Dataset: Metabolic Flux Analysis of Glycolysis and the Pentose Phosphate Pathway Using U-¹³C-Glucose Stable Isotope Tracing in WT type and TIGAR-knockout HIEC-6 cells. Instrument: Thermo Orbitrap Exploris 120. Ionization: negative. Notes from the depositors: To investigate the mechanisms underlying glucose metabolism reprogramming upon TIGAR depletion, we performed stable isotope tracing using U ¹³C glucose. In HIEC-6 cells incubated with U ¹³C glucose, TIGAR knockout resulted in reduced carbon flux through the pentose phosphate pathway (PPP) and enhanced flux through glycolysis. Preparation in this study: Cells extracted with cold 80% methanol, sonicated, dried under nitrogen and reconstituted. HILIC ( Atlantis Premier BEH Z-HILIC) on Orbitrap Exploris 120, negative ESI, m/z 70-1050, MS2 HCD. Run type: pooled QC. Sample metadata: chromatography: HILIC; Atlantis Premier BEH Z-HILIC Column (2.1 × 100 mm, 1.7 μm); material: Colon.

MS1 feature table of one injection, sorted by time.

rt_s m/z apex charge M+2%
23 1012.794 3.6e5 1 -
23 850.599 3.4e5 1 -
23 432.193 3.1e5 1 -
23 836.544 3.0e5 - -
23 986.777 2.9e5 1 -
23 1040.824 2.8e5 1 -
23 799.562 2.6e5 1 -
23 697.391 2.5e5 1 -
23 720.494 2.1e5 - -
24 790.560 4.6e6 1 19
24 788.548 1.6e6 1 -
24 748.523 8.8e5 1 -
24 796.549 6.3e5 1 21
24 802.556 4.8e5 1 -
24 812.544 4.8e5 1 -
24 774.543 3.7e5 1 -
24 742.538 3.0e5 1 -
24 822.568 2.4e5 1 -
24 716.523 2.2e5 - -
24 898.579 2.1e5 - -
24 827.595 2.0e5 - -
24 849.578 1.9e5 - -
24 694.479 1.7e5 - -
24 690.450 9.6e5 1 -
24 722.533 9.2e5 1 14
24 746.511 7.3e5 1 -
24 762.530 6.6e5 1 89
24 766.541 5.7e5 1 -
24 764.541 5.0e5 1 -
24 776.544 4.1e5 1 23
24 720.519 3.8e5 1 -
24 834.584 2.6e5 1 -
24 801.577 2.6e5 - -
24 556.267 2.2e5 - -
24 793.532 2.2e5 - -
24 505.423 2.1e5 1 -
24 736.517 2.0e5 1 91
25 666.450 2.6e6 1 13
25 692.463 3.5e5 1 -
25 744.553 1.7e5 - -
